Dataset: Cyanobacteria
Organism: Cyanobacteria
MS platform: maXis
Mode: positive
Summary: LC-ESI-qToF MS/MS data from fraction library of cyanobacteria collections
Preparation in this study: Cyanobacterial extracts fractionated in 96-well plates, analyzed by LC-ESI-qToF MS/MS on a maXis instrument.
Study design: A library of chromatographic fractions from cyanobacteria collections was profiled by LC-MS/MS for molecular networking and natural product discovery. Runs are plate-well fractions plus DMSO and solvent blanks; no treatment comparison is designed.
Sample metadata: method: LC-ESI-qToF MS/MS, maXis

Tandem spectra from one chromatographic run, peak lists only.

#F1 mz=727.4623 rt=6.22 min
| m/z | rel. int. |
|---|---|
| 727.4581 | 100 |
| 247.1813 | 4 |
| 457.1359 | 4 |
| 167.0716 | 3 |
| 292.2463 | 3 |
| 689.0039 | 3 |
| 376.2027 | 3 |
| 483.9070 | 3 |
| 706.5307 | 3 |
| 315.1677 | 3 |
| 371.1787 | 3 |
| 723.3834 | 3 |
| 638.7248 | 3 |
| 677.9943 | 3 |
| 331.1732 | 3 |
| 323.1101 | 3 |
| 681.4811 | 3 |
| 700.8870 | 3 |

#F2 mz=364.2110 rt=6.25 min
| m/z | rel. int. |
|---|---|
| 364.2080 | 100 |
| 362.6923 | 6 |
| 362.1808 | 6 |
| 326.6902 | 6 |
| 115.0404 | 5 |
| 251.1237 | 5 |
| 348.2952 | 5 |
| 222.1512 | 5 |
| 185.0273 | 5 |
| 286.2453 | 5 |
| 357.2324 | 5 |
| 318.9311 | 5 |
| 173.0929 | 4 |
| 326.1689 | 4 |
| 183.1129 | 4 |
| 242.0765 | 4 |
| 317.8409 | 4 |
| 166.0571 | 4 |

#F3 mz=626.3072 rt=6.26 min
| m/z | rel. int. |
|---|---|
| 626.3048 | 100 |
| 388.2917 | 6 |
| 220.9308 | 5 |
| 582.2739 | 5 |
| 376.2297 | 5 |
| 310.1917 | 5 |
| 364.2137 | 5 |
| 537.2731 | 4 |
| 113.9650 | 4 |
| 267.1727 | 4 |
| 287.1417 | 4 |
| 609.0747 | 4 |
| 423.1472 | 4 |
| 462.3590 | 4 |
| 472.8034 | 4 |
| 487.1215 | 4 |
| 497.3220 | 4 |
| 623.4265 | 4 |

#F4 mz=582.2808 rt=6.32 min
| m/z | rel. int. |
|---|---|
| 582.2775 | 100 |
| 559.2764 | 7 |
| 389.9128 | 6 |
| 424.8641 | 5 |
| 470.1931 | 5 |
| 465.7458 | 5 |
| 185.0110 | 5 |
| 532.0498 | 5 |
| 522.2077 | 5 |
| 299.2590 | 5 |
| 351.0937 | 5 |
| 359.1382 | 4 |
| 410.3133 | 4 |
| 371.7919 | 4 |
| 243.1237 | 4 |
| 269.1541 | 4 |
| 422.9705 | 4 |
| 580.3543 | 4 |

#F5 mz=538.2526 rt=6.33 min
| m/z | rel. int. |
|---|---|
| 538.2498 | 100 |
| 507.5146 | 11 |
| 333.2225 | 10 |
| 357.2939 | 9 |
| 501.0023 | 8 |
| 489.4878 | 8 |
| 535.3542 | 8 |
| 153.0923 | 8 |
| 487.0949 | 7 |
| 512.0070 | 7 |
| 519.4846 | 7 |
| 216.2026 | 7 |
| 326.2766 | 7 |
| 433.9368 | 7 |
| 246.0998 | 7 |
| 389.4492 | 7 |
| 489.2011 | 7 |
| 495.1218 | 7 |

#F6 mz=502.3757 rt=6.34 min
| m/z | rel. int. |
|---|---|
| 485.3443 | 100 |
| 486.3497 | 64 |
| 359.2049 | 53 |
| 502.3739 | 49 |
| 291.2290 | 31 |
| 121.0634 | 22 |
| 360.2075 | 22 |
| 335.2540 | 21 |
| 136.0872 | 14 |
| 133.0883 | 13 |
| 487.3523 | 12 |
| 253.1435 | 12 |
| 247.2038 | 12 |
| 361.2052 | 11 |
| 165.0914 | 11 |
| 209.1168 | 9 |
| 271.1517 | 9 |
| 379.1768 | 8 |

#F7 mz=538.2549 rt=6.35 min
| m/z | rel. int. |
|---|---|
| 538.2498 | 100 |
| 498.4910 | 27 |
| 507.5030 | 15 |
| 535.3566 | 15 |
| 518.3470 | 13 |
| 457.1783 | 12 |
| 438.0008 | 11 |
| 517.3505 | 11 |
| 510.0050 | 11 |
| 528.5072 | 10 |
| 507.3029 | 10 |
| 355.0876 | 10 |
| 415.8263 | 10 |
| 480.4708 | 9 |
| 338.1706 | 9 |
| 416.3216 | 9 |
| 357.1646 | 9 |
| 489.4862 | 9 |

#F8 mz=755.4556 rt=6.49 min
| m/z | rel. int. |
|---|---|
| 755.4539 | 100 |
| 711.9501 | 22 |
| 713.9547 | 15 |
| 752.5042 | 9 |
| 252.9438 | 9 |
| 324.9088 | 9 |
| 579.8421 | 9 |
| 413.2902 | 9 |
| 298.2679 | 8 |
| 660.8894 | 8 |
| 713.8929 | 8 |
| 554.2196 | 8 |
| 364.2026 | 8 |
| 751.4936 | 8 |
| 552.9647 | 7 |
| 315.2316 | 7 |
| 467.9307 | 7 |
| 531.2887 | 7 |

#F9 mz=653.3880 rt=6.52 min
| m/z | rel. int. |
|---|---|
| 653.3837 | 100 |
| 472.9378 | 12 |
| 651.4238 | 12 |
| 270.2799 | 10 |
| 386.1927 | 10 |
| 401.1378 | 9 |
| 337.6734 | 9 |
| 513.1881 | 9 |
| 636.3685 | 9 |
| 265.2538 | 8 |
| 189.0775 | 8 |
| 279.1617 | 8 |
| 325.7990 | 8 |
| 359.8517 | 8 |
| 400.1977 | 8 |
| 583.1213 | 8 |
| 464.3042 | 8 |
| 331.2241 | 8 |

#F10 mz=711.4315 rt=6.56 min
| m/z | rel. int. |
|---|---|
| 711.4241 | 100 |
| 385.1802 | 7 |
| 270.3107 | 5 |
| 138.1030 | 5 |
| 316.2816 | 5 |
| 212.1110 | 5 |
| 226.9708 | 5 |
| 652.1747 | 4 |
| 206.0821 | 4 |
| 240.1823 | 4 |
| 428.2681 | 4 |
| 129.0691 | 4 |
| 230.0847 | 4 |
| 403.1455 | 4 |
| 419.1696 | 4 |
| 574.6781 | 4 |
| 686.8436 | 4 |
| 313.2701 | 4 |

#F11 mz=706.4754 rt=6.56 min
| m/z | rel. int. |
|---|---|
| 706.4722 | 100 |
| 233.1922 | 24 |
| 385.1819 | 21 |
| 504.8100 | 19 |
| 273.2217 | 18 |
| 129.9909 | 18 |
| 564.2017 | 17 |
| 288.9118 | 15 |
| 314.2854 | 15 |
| 515.1378 | 15 |
| 432.0738 | 14 |
| 660.3729 | 14 |
| 497.3258 | 14 |
| 131.0710 | 14 |
| 312.2599 | 14 |
| 636.2985 | 14 |
| 321.2458 | 13 |
| 336.1831 | 13 |

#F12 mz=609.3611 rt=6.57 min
| m/z | rel. int. |
|---|---|
| 609.3575 | 100 |
| 607.0681 | 11 |
| 607.4310 | 10 |
| 219.0625 | 9 |
| 234.1903 | 9 |
| 385.2017 | 9 |
| 270.1545 | 8 |
| 543.2641 | 8 |
| 175.0282 | 8 |
| 363.2614 | 8 |
| 563.3463 | 8 |
| 460.7732 | 8 |
| 413.1285 | 7 |
| 516.8421 | 7 |
| 227.2138 | 7 |
| 445.1359 | 7 |
| 300.2242 | 7 |
| 341.1420 | 7 |

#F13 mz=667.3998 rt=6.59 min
| m/z | rel. int. |
|---|---|
| 667.4022 | 100 |
| 270.3148 | 25 |
| 183.1185 | 9 |
| 416.1964 | 8 |
| 485.7131 | 8 |
| 109.0997 | 8 |
| 341.2083 | 8 |
| 385.1750 | 8 |
| 231.1365 | 8 |
| 478.2374 | 8 |
| 531.0596 | 8 |
| 249.1128 | 7 |
| 141.0562 | 7 |
| 272.3211 | 7 |
| 134.0682 | 7 |
| 405.2542 | 7 |
| 504.1440 | 7 |
| 665.1533 | 7 |

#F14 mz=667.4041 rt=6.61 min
| m/z | rel. int. |
|---|---|
| 667.4017 | 100 |
| 270.3157 | 12 |
| 226.9482 | 5 |
| 158.9666 | 4 |
| 240.1485 | 4 |
| 523.3144 | 4 |
| 665.3984 | 4 |
| 209.1217 | 3 |
| 271.1615 | 3 |
| 199.1111 | 3 |
| 271.3177 | 3 |
| 663.4525 | 3 |
| 109.1018 | 3 |
| 343.1964 | 3 |
| 465.2141 | 3 |
| 487.7109 | 3 |
| 371.1059 | 3 |
| 385.1815 | 3 |

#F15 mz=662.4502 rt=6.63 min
| m/z | rel. int. |
|---|---|
| 177.1118 | 100 |
| 271.3269 | 79 |
| 226.9649 | 68 |
| 233.1882 | 68 |
| 149.1024 | 66 |
| 298.2747 | 66 |
| 642.3170 | 66 |
| 135.0008 | 65 |
| 151.9742 | 65 |
| 323.2394 | 65 |
| 360.1200 | 65 |
| 341.1899 | 64 |
| 497.3393 | 64 |
| 555.2699 | 62 |
| 331.1881 | 57 |
| 337.2532 | 57 |
| 645.4249 | 56 |
| 212.9727 | 55 |

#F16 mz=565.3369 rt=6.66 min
| m/z | rel. int. |
|---|---|
| 565.3325 | 100 |
| 561.3839 | 13 |
| 362.9261 | 9 |
| 497.3416 | 8 |
| 170.0518 | 8 |
| 448.2888 | 8 |
| 563.3322 | 8 |
| 563.4315 | 7 |
| 546.1999 | 6 |
| 393.7032 | 6 |
| 106.9074 | 6 |
| 471.1848 | 5 |
| 541.3502 | 5 |
| 562.3942 | 5 |
| 498.3606 | 5 |
| 183.1024 | 5 |
| 263.1965 | 5 |
| 435.2237 | 5 |

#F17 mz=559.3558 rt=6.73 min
| m/z | rel. int. |
|---|---|
| 559.3527 | 100 |
| 366.2701 | 9 |
| 541.3419 | 7 |
| 557.4482 | 7 |
| 557.2955 | 6 |
| 519.7921 | 6 |
| 367.2770 | 6 |
| 288.2697 | 5 |
| 166.0907 | 5 |
| 543.3505 | 5 |
| 219.0538 | 5 |
| 516.5303 | 5 |
| 520.9861 | 5 |
| 556.2741 | 5 |
| 454.1630 | 5 |
| 524.3394 | 5 |
| 199.0831 | 5 |
| 493.2646 | 5 |

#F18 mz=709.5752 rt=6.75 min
| m/z | rel. int. |
|---|---|
| 366.2608 | 100 |
| 366.2960 | 58 |
| 367.3022 | 17 |
| 367.2630 | 15 |
| 368.2657 | 2 |

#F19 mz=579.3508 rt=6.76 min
| m/z | rel. int. |
|---|---|
| 579.3481 | 100 |
| 241.1045 | 5 |
| 475.0959 | 5 |
| 520.3365 | 5 |
| 259.1665 | 5 |
| 526.1271 | 5 |
| 492.1644 | 4 |
| 544.2899 | 4 |
| 366.3010 | 4 |
| 398.1025 | 4 |
| 229.1408 | 4 |
| 312.2037 | 4 |
| 385.1709 | 4 |
| 510.4330 | 4 |
| 519.3609 | 4 |
| 577.1474 | 4 |
| 468.2237 | 4 |
| 441.3232 | 4 |

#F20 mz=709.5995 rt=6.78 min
| m/z | rel. int. |
|---|---|
| 366.2967 | 100 |
| 366.2609 | 61 |
| 367.2999 | 24 |
| 367.2657 | 21 |
| 368.3023 | 6 |
| 368.2655 | 4 |
| 367.1801 | 2 |
| 116.0747 | 2 |

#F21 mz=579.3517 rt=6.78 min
| m/z | rel. int. |
|---|---|
| 579.3496 | 100 |
| 577.3461 | 5 |
| 176.0223 | 4 |
| 385.1807 | 4 |
| 409.3228 | 4 |
| 368.4003 | 4 |
| 577.5396 | 4 |
| 158.0771 | 3 |
| 233.9894 | 3 |
| 189.0448 | 3 |
| 201.1579 | 3 |
| 227.1479 | 3 |
| 417.1231 | 3 |
| 561.2936 | 3 |
| 401.2298 | 3 |
| 416.1031 | 3 |
| 486.2133 | 3 |
| 492.2969 | 3 |

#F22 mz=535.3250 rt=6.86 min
| m/z | rel. int. |
|---|---|
| 535.3236 | 100 |
| 511.0161 | 5 |
| 155.1011 | 3 |
| 197.0775 | 3 |
| 135.0054 | 3 |
| 455.0073 | 3 |
| 467.8209 | 3 |
| 493.0126 | 3 |
| 394.1772 | 3 |
| 265.9774 | 3 |
| 375.1849 | 3 |
| 226.9650 | 3 |
| 365.0047 | 3 |
| 474.3026 | 3 |
| 147.0780 | 3 |
| 133.1021 | 3 |
| 265.1115 | 3 |
| 414.0596 | 3 |

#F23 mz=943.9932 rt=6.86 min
| m/z | rel. int. |
|---|---|
| 943.9916 | 100 |
| 663.5376 | 11 |
| 897.3019 | 9 |
| 220.0652 | 9 |
| 353.0399 | 9 |
| 684.7280 | 9 |
| 869.8242 | 9 |
| 568.8251 | 9 |
| 711.4176 | 9 |
| 914.8483 | 9 |
| 537.2508 | 9 |
| 605.4758 | 9 |
| 289.1894 | 8 |
| 483.1551 | 8 |
| 603.1226 | 8 |
| 930.4872 | 8 |
| 277.1406 | 8 |
| 362.2230 | 8 |

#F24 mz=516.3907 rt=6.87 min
| m/z | rel. int. |
|---|---|
| 499.3622 | 100 |
| 516.3860 | 80 |
| 349.2807 | 34 |
| 332.6820 | 29 |
| 151.0702 | 28 |
| 134.1327 | 27 |
| 121.0754 | 27 |
| 514.3019 | 25 |
| 161.0927 | 25 |
| 381.0983 | 25 |
| 133.0826 | 24 |
| 155.0614 | 24 |
| 241.1951 | 24 |
| 228.1358 | 22 |
| 295.1937 | 22 |
| 261.2196 | 22 |
| 500.3679 | 22 |
| 176.1147 | 21 |

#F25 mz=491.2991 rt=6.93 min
| m/z | rel. int. |
|---|---|
| 491.2949 | 100 |
| 489.3166 | 11 |
| 488.3537 | 9 |
| 385.1809 | 8 |
| 137.0457 | 7 |
| 459.4801 | 7 |
| 356.9258 | 6 |
| 350.9081 | 6 |
| 447.1521 | 6 |
| 343.8973 | 6 |
| 472.2245 | 6 |
| 301.1389 | 6 |
| 167.0333 | 5 |
| 430.9414 | 5 |
| 449.1215 | 5 |
| 369.1916 | 5 |
| 485.3888 | 5 |
| 454.1970 | 5 |

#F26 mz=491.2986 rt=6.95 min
| m/z | rel. int. |
|---|---|
| 491.2955 | 100 |
| 489.3222 | 10 |
| 488.2965 | 9 |
| 288.9156 | 9 |
| 138.1007 | 5 |
| 256.0617 | 4 |
| 326.1801 | 4 |
| 444.2002 | 4 |
| 295.2142 | 4 |
| 455.3129 | 4 |
| 170.0484 | 3 |
| 327.8680 | 3 |
| 348.8790 | 3 |
| 489.3683 | 3 |
| 186.0468 | 3 |
| 308.9070 | 3 |
| 379.1584 | 3 |
| 173.0774 | 3 |

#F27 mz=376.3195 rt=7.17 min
| m/z | rel. int. |
|---|---|
| 376.3167 | 100 |
| 174.9466 | 4 |
| 149.0297 | 4 |
| 189.0913 | 4 |
| 159.1146 | 4 |
| 315.8716 | 3 |
| 195.1182 | 3 |
| 333.1503 | 3 |
| 337.1175 | 3 |
| 134.1188 | 3 |
| 271.2318 | 3 |
| 342.9603 | 3 |
| 117.0881 | 3 |
| 374.3036 | 3 |
| 233.0617 | 3 |
| 259.0800 | 3 |
| 309.1938 | 3 |
| 334.2119 | 3 |

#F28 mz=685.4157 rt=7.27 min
| m/z | rel. int. |
|---|---|
| 685.4104 | 100 |
| 683.4327 | 16 |
| 497.3047 | 14 |
| 429.1731 | 7 |
| 226.9590 | 7 |
| 378.3254 | 6 |
| 430.1608 | 6 |
| 287.1354 | 6 |
| 668.4322 | 5 |
| 250.1851 | 5 |
| 626.7712 | 5 |
| 633.3403 | 5 |
| 678.4100 | 5 |
| 470.8372 | 5 |
| 418.3145 | 5 |
| 117.0558 | 5 |
| 234.1508 | 5 |
| 383.2108 | 5 |

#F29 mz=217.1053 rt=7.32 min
| m/z | rel. int. |
|---|---|
| 217.1041 | 100 |
| 215.1262 | 10 |
| 178.9707 | 8 |
| 119.0625 | 8 |
| 202.9826 | 7 |
| 151.1118 | 7 |
| 162.0223 | 7 |
| 132.1052 | 6 |
| 181.0507 | 6 |
| 215.0849 | 5 |

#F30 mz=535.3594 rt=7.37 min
| m/z | rel. int. |
|---|---|
| 535.3547 | 100 |
| 532.3855 | 13 |
| 533.4560 | 8 |
| 402.8616 | 8 |
| 412.3641 | 7 |
| 464.0126 | 7 |
| 532.8724 | 7 |
| 334.1971 | 6 |
| 502.2865 | 6 |
| 356.2065 | 6 |
| 492.9635 | 6 |
| 495.2064 | 6 |
| 533.4046 | 6 |
| 199.0997 | 6 |
| 421.2161 | 6 |
| 467.7842 | 5 |
| 154.9969 | 5 |
| 466.2875 | 5 |

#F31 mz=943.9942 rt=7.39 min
| m/z | rel. int. |
|---|---|
| 943.9907 | 100 |
| 891.3792 | 11 |
| 910.4584 | 11 |
| 380.3213 | 10 |
| 419.2916 | 10 |
| 904.8823 | 10 |
| 879.0099 | 10 |
| 937.6331 | 10 |
| 331.9706 | 9 |
| 478.8423 | 9 |
| 518.1231 | 9 |
| 699.7814 | 9 |
| 291.2335 | 9 |
| 867.0258 | 9 |
| 137.0921 | 9 |
| 226.9497 | 9 |
| 233.1163 | 9 |
| 781.4411 | 9 |

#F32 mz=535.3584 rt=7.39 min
| m/z | rel. int. |
|---|---|
| 535.3576 | 100 |
| 171.0671 | 11 |
| 421.2196 | 10 |
| 533.3389 | 8 |
| 225.2231 | 7 |
| 434.4929 | 7 |
| 275.1992 | 7 |
| 340.7119 | 7 |
| 409.1937 | 6 |
| 226.9557 | 6 |
| 255.2278 | 6 |
| 329.9359 | 6 |
| 520.5586 | 6 |
| 463.9783 | 6 |
| 371.1286 | 6 |
| 461.2388 | 5 |
| 502.0056 | 5 |
| 474.0898 | 5 |

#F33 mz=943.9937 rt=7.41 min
| m/z | rel. int. |
|---|---|
| 943.9900 | 100 |
| 243.9444 | 11 |
| 935.9401 | 11 |
| 288.9287 | 11 |
| 316.2855 | 11 |
| 269.9550 | 10 |
| 784.0193 | 10 |
| 327.1008 | 10 |
| 806.4787 | 10 |
| 290.9484 | 10 |
| 733.7841 | 10 |
| 889.3723 | 10 |
| 387.1634 | 9 |
| 794.7720 | 9 |
| 923.7966 | 9 |
| 331.2604 | 9 |
| 430.9286 | 9 |
| 472.2414 | 9 |

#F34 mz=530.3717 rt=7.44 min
| m/z | rel. int. |
|---|---|
| 530.3687 | 100 |
| 513.3796 | 47 |
| 359.2044 | 24 |
| 485.3456 | 23 |
| 486.3477 | 18 |
| 247.2045 | 16 |
| 151.9716 | 12 |
| 282.7779 | 12 |
| 147.0923 | 11 |
| 117.0191 | 11 |
| 179.1064 | 11 |
| 271.1334 | 11 |
| 514.3068 | 11 |
| 527.9498 | 11 |
| 348.0875 | 10 |
| 502.3268 | 10 |
| 283.2499 | 10 |
| 98.1080 | 10 |

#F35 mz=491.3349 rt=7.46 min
| m/z | rel. int. |
|---|---|
| 491.3326 | 100 |
| 489.3344 | 4 |
| 184.0730 | 3 |
| 337.1603 | 3 |
| 156.0840 | 2 |
| 244.1339 | 2 |
| 456.2388 | 2 |
| 127.0354 | 2 |
| 165.0968 | 2 |
| 298.2754 | 2 |
| 313.2136 | 2 |
| 395.9965 | 2 |
| 460.2904 | 2 |
| 176.0353 | 2 |
| 450.4771 | 2 |
| 326.2985 | 2 |
| 265.1793 | 2 |
| 405.1858 | 2 |

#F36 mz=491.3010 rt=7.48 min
| m/z | rel. int. |
|---|---|
| 491.2986 | 100 |
| 216.9309 | 4 |
| 489.3058 | 4 |
| 188.0636 | 3 |
| 450.4742 | 3 |
| 148.0861 | 3 |
| 166.0905 | 3 |
| 168.0713 | 3 |
| 201.1295 | 3 |
| 486.4544 | 3 |
| 155.0299 | 3 |
| 220.9398 | 3 |
| 171.0567 | 3 |
| 365.1539 | 3 |
| 378.1974 | 3 |
| 448.2484 | 3 |
| 227.0913 | 2 |
| 413.3347 | 2 |

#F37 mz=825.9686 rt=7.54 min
| m/z | rel. int. |
|---|---|
| 825.9661 | 100 |
| 476.2461 | 12 |
| 581.9265 | 12 |
| 341.1347 | 11 |
| 694.9729 | 11 |
| 649.8034 | 10 |
| 662.3588 | 10 |
| 823.7352 | 10 |
| 378.9023 | 10 |
| 425.9073 | 10 |
| 400.2656 | 9 |
| 613.3165 | 9 |
| 674.3829 | 9 |
| 685.3684 | 9 |
| 135.0077 | 9 |
| 209.1562 | 9 |
| 265.9675 | 9 |
| 564.5184 | 9 |

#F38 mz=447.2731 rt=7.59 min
| m/z | rel. int. |
|---|---|
| 447.2725 | 100 |
| 227.0817 | 5 |
| 405.2099 | 5 |
| 199.0483 | 5 |
| 311.2865 | 4 |
| 303.1866 | 4 |
| 432.3302 | 4 |
| 301.1524 | 4 |
| 406.3685 | 4 |
| 361.1667 | 4 |
| 384.1110 | 4 |
| 329.1881 | 4 |
| 445.2804 | 4 |
| 304.1924 | 3 |
| 273.1657 | 3 |
| 445.1778 | 3 |
| 207.0317 | 3 |
| 131.0800 | 3 |

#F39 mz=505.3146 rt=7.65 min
| m/z | rel. int. |
|---|---|
| 505.3122 | 100 |
| 462.4749 | 7 |
| 403.2332 | 6 |
| 293.1556 | 6 |
| 503.2914 | 6 |
| 143.0891 | 6 |
| 242.2067 | 6 |
| 195.0653 | 6 |
| 129.9909 | 6 |
| 153.0531 | 6 |
| 399.0599 | 6 |
| 421.1724 | 6 |
| 306.8814 | 5 |
| 351.1948 | 5 |
| 411.2970 | 5 |
| 217.1197 | 5 |
| 444.2335 | 5 |
| 379.1716 | 5 |

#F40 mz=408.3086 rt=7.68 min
| m/z | rel. int. |
|---|---|
| 408.3080 | 100 |
| 403.2371 | 12 |
| 404.2456 | 12 |
| 406.3039 | 10 |
| 405.2545 | 8 |
| 406.3372 | 7 |
| 299.1802 | 6 |
| 406.1854 | 6 |
| 239.1563 | 6 |
| 402.1830 | 6 |
| 261.1438 | 6 |
| 189.1706 | 5 |
| 406.7196 | 5 |
| 308.2252 | 5 |
| 314.6594 | 5 |
| 243.0158 | 5 |
| 273.1789 | 5 |
| 225.8987 | 5 |

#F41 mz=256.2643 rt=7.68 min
| m/z | rel. int. |
|---|---|
| 256.2641 | 100 |
| 213.9293 | 6 |
| 149.9105 | 6 |
| 170.9240 | 5 |
| 177.1144 | 5 |
| 200.2021 | 5 |
| 165.1634 | 4 |
| 178.0665 | 4 |
| 117.1096 | 4 |

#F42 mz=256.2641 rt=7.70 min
| m/z | rel. int. |
|---|---|
| 256.2637 | 100 |
| 102.0931 | 3 |
| 167.1438 | 3 |
| 176.0618 | 3 |
| 145.0934 | 2 |
| 240.1607 | 2 |
| 197.1199 | 2 |
| 177.1382 | 2 |
| 254.1353 | 2 |
| 215.0981 | 2 |
| 221.9172 | 2 |
| 189.1652 | 2 |
| 151.0970 | 2 |
| 144.1433 | 2 |
| 163.1388 | 2 |
| 232.9007 | 2 |
| 241.0806 | 2 |
| 213.9293 | 2 |

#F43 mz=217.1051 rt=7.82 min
| m/z | rel. int. |
|---|---|
| 217.1049 | 100 |
| 215.1332 | 8 |
| 191.9840 | 8 |
| 145.0647 | 8 |
| 158.1321 | 7 |
| 187.0580 | 7 |
| 186.9209 | 6 |
| 156.8907 | 6 |
| 130.9662 | 6 |
| 215.1735 | 6 |
| 198.1209 | 6 |
| 215.0932 | 5 |

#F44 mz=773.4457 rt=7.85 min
| m/z | rel. int. |
|---|---|
| 773.4435 | 100 |
| 771.4827 | 15 |
| 258.1006 | 9 |
| 137.1271 | 9 |
| 363.2234 | 9 |
| 509.8843 | 9 |
| 355.8573 | 8 |
| 226.9481 | 8 |
| 291.1793 | 8 |
| 371.1517 | 7 |
| 522.7224 | 7 |
| 566.8755 | 7 |
| 298.2446 | 7 |
| 319.1517 | 7 |
| 424.8892 | 7 |
| 290.2529 | 7 |
| 147.1189 | 7 |
| 691.3416 | 7 |

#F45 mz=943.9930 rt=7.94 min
| m/z | rel. int. |
|---|---|
| 943.9932 | 100 |
| 335.1693 | 13 |
| 518.8982 | 12 |
| 839.7253 | 12 |
| 613.2967 | 12 |
| 892.7822 | 11 |
| 316.1970 | 11 |
| 357.1500 | 11 |
| 810.7916 | 11 |
| 898.7924 | 11 |
| 450.8266 | 11 |
| 858.7713 | 11 |
| 892.2590 | 11 |
| 933.4210 | 11 |
| 227.0191 | 10 |
| 248.1994 | 10 |
| 789.2774 | 10 |
| 408.1518 | 10 |

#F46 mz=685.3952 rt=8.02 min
| m/z | rel. int. |
|---|---|
| 685.3906 | 100 |
| 683.4261 | 26 |
| 547.9032 | 10 |
| 501.9343 | 8 |
| 336.1428 | 8 |
| 681.8714 | 8 |
| 149.0637 | 7 |
| 561.6564 | 7 |
| 613.3409 | 7 |
| 104.9961 | 7 |
| 681.4194 | 7 |
| 161.0181 | 7 |
| 217.0787 | 7 |
| 466.5326 | 7 |
| 613.2764 | 7 |
| 682.4504 | 7 |
| 308.1518 | 7 |
| 252.1278 | 6 |

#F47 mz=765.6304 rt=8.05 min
| m/z | rel. int. |
|---|---|
| 394.2913 | 100 |
| 394.3233 | 87 |
| 395.2994 | 39 |
| 220.9339 | 10 |
| 290.1850 | 9 |
| 711.4275 | 8 |
| 509.2327 | 8 |
| 579.3245 | 8 |
| 628.8600 | 8 |
| 396.3057 | 7 |
| 158.9609 | 7 |
| 195.0653 | 7 |
| 201.1041 | 7 |
| 226.9534 | 7 |
| 323.8620 | 7 |
| 758.4194 | 7 |
| 763.3864 | 7 |
| 109.0705 | 6 |

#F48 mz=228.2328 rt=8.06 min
| m/z | rel. int. |
|---|---|
| 228.2321 | 100 |
| 210.2228 | 6 |
| 158.9651 | 6 |
| 186.9530 | 6 |
| 135.9481 | 4 |
| 116.9739 | 4 |
| 142.0791 | 4 |
| 184.8920 | 4 |
| 144.0023 | 3 |
| 98.1277 | 3 |
| 184.8136 | 3 |
| 146.9813 | 3 |
| 157.9618 | 3 |
| 143.0819 | 3 |
| 128.9401 | 3 |
| 143.9736 | 3 |
| 145.9329 | 3 |
| 111.1191 | 3 |

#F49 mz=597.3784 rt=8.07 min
| m/z | rel. int. |
|---|---|
| 597.3755 | 100 |
| 595.3682 | 31 |
| 331.2240 | 9 |
| 226.9494 | 8 |
| 523.2547 | 8 |
| 155.0737 | 7 |
| 158.9715 | 7 |
| 435.2191 | 6 |
| 156.0815 | 6 |
| 225.1156 | 6 |
| 217.0845 | 6 |
| 501.4216 | 6 |
| 171.0671 | 6 |
| 200.1063 | 6 |
| 313.2702 | 6 |
| 319.2263 | 6 |
| 329.2241 | 6 |
| 344.6945 | 6 |

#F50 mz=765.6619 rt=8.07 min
| m/z | rel. int. |
|---|---|
| 394.3290 | 100 |
| 394.2922 | 60 |
| 395.3319 | 51 |
| 142.0791 | 12 |
| 648.4796 | 12 |
| 665.2554 | 11 |
| 391.3253 | 11 |
| 194.1990 | 10 |
| 396.3434 | 9 |
| 397.2886 | 9 |
| 673.2098 | 9 |
| 209.9570 | 9 |
| 480.2630 | 9 |
| 537.8732 | 9 |
| 396.2975 | 9 |
| 226.9488 | 8 |
| 325.9893 | 8 |
| 332.1048 | 8 |

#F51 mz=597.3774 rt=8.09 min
| m/z | rel. int. |
|---|---|
| 597.3739 | 100 |
| 595.3790 | 19 |
| 266.2888 | 5 |
| 594.3936 | 5 |
| 595.8496 | 4 |
| 137.0548 | 4 |
| 188.1236 | 4 |
| 311.1108 | 4 |
| 230.1147 | 4 |
| 226.9531 | 4 |
| 340.1390 | 4 |
| 501.4973 | 4 |
| 149.1146 | 4 |
| 313.1783 | 4 |
| 192.1356 | 4 |
| 406.9503 | 4 |
| 560.4541 | 4 |
| 588.7463 | 4 |

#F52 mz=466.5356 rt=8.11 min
| m/z | rel. int. |
|---|---|
| 466.5333 | 100 |
| 464.3053 | 7 |
| 291.2470 | 6 |
| 222.1424 | 5 |
| 319.2191 | 5 |
| 227.1386 | 4 |
| 270.3245 | 4 |
| 439.2473 | 4 |
| 463.7936 | 4 |
| 304.2234 | 4 |
| 399.2744 | 4 |
| 463.7579 | 4 |
| 282.0620 | 4 |
| 365.8717 | 4 |
| 445.7657 | 3 |
| 463.2878 | 3 |
| 464.3425 | 3 |
| 340.2491 | 3 |

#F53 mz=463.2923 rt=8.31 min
| m/z | rel. int. |
|---|---|
| 197.0547 | 100 |
| 461.2489 | 93 |
| 271.2437 | 91 |
| 265.0752 | 82 |
| 270.2386 | 79 |
| 461.3706 | 77 |
| 177.0876 | 70 |
| 326.9094 | 68 |
| 226.9464 | 63 |
| 257.1386 | 61 |
| 453.2885 | 61 |
| 461.2185 | 56 |

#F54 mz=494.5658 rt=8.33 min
| m/z | rel. int. |
|---|---|
| 494.5640 | 100 |
| 395.3298 | 59 |
| 318.2521 | 34 |
| 381.7986 | 34 |
| 396.3329 | 22 |
| 382.3018 | 17 |
| 318.7520 | 17 |
| 288.9193 | 16 |
| 354.1865 | 11 |
| 158.9913 | 10 |
| 220.9327 | 10 |
| 198.9337 | 10 |
| 287.1920 | 9 |
| 486.8268 | 9 |
| 158.9688 | 9 |
| 270.2420 | 8 |
| 446.2737 | 8 |
| 492.3268 | 8 |

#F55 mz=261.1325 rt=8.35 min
| m/z | rel. int. |
|---|---|
| 261.1305 | 100 |
| 259.2817 | 11 |
| 219.0998 | 10 |
| 177.0743 | 6 |
| 231.1704 | 6 |
| 158.1393 | 6 |
| 241.1482 | 6 |
| 259.0794 | 6 |
| 259.1148 | 5 |
| 130.0883 | 5 |
| 161.9586 | 5 |
| 243.1705 | 5 |
| 130.1632 | 4 |
| 229.9635 | 4 |
| 223.9433 | 4 |
| 160.0949 | 4 |

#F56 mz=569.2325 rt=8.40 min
| m/z | rel. int. |
|---|---|
| 569.2311 | 100 |
| 226.9504 | 18 |
| 362.9287 | 15 |
| 566.3391 | 10 |
| 301.2140 | 10 |
| 288.9203 | 8 |
| 537.9692 | 8 |
| 567.3484 | 8 |
| 424.7120 | 8 |
| 219.1357 | 7 |
| 567.4847 | 7 |
| 326.2655 | 7 |
| 367.1933 | 7 |
| 567.3975 | 7 |
| 500.1336 | 7 |
| 413.2611 | 7 |
| 439.3343 | 7 |
| 183.0618 | 7 |

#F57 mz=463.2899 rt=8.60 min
| m/z | rel. int. |
|---|---|
| 463.2922 | 100 |
| 443.2351 | 42 |
| 188.1043 | 38 |
| 403.2686 | 35 |
| 461.2673 | 35 |
| 226.9555 | 34 |
| 258.2569 | 34 |
| 352.3323 | 34 |
| 387.8445 | 33 |
| 397.8794 | 32 |
| 261.9254 | 31 |
| 460.2215 | 30 |
| 275.1688 | 28 |
| 377.1913 | 28 |
| 215.1007 | 28 |
| 242.2869 | 27 |

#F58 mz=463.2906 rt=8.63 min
| m/z | rel. int. |
|---|---|
| 461.3122 | 100 |
| 419.3279 | 98 |
| 429.7020 | 89 |
| 268.1429 | 72 |
| 370.8830 | 72 |
| 395.2757 | 67 |
| 228.2075 | 66 |
| 242.2808 | 66 |
| 393.1893 | 66 |
| 343.3138 | 61 |
| 461.2384 | 61 |
| 229.1164 | 59 |
| 396.1309 | 59 |

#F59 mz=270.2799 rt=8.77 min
| m/z | rel. int. |
|---|---|
| 270.2783 | 100 |
| 156.9677 | 8 |
| 214.2522 | 7 |
| 191.0638 | 7 |
| 181.1307 | 6 |
| 190.2339 | 6 |
| 148.9396 | 6 |
| 174.9094 | 6 |
| 184.1700 | 6 |
| 212.2005 | 6 |

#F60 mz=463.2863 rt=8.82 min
| m/z | rel. int. |
|---|---|
| 347.9868 | 100 |
| 314.6766 | 76 |
| 402.3779 | 76 |
| 242.2837 | 73 |
| 224.0655 | 71 |
| 296.2986 | 69 |
| 227.1984 | 68 |
| 423.2616 | 68 |
| 444.3965 | 68 |
| 292.9134 | 64 |
| 330.1705 | 64 |
| 417.3291 | 64 |
| 460.2749 | 64 |
| 389.2960 | 59 |
| 459.3723 | 59 |
| 461.2683 | 51 |
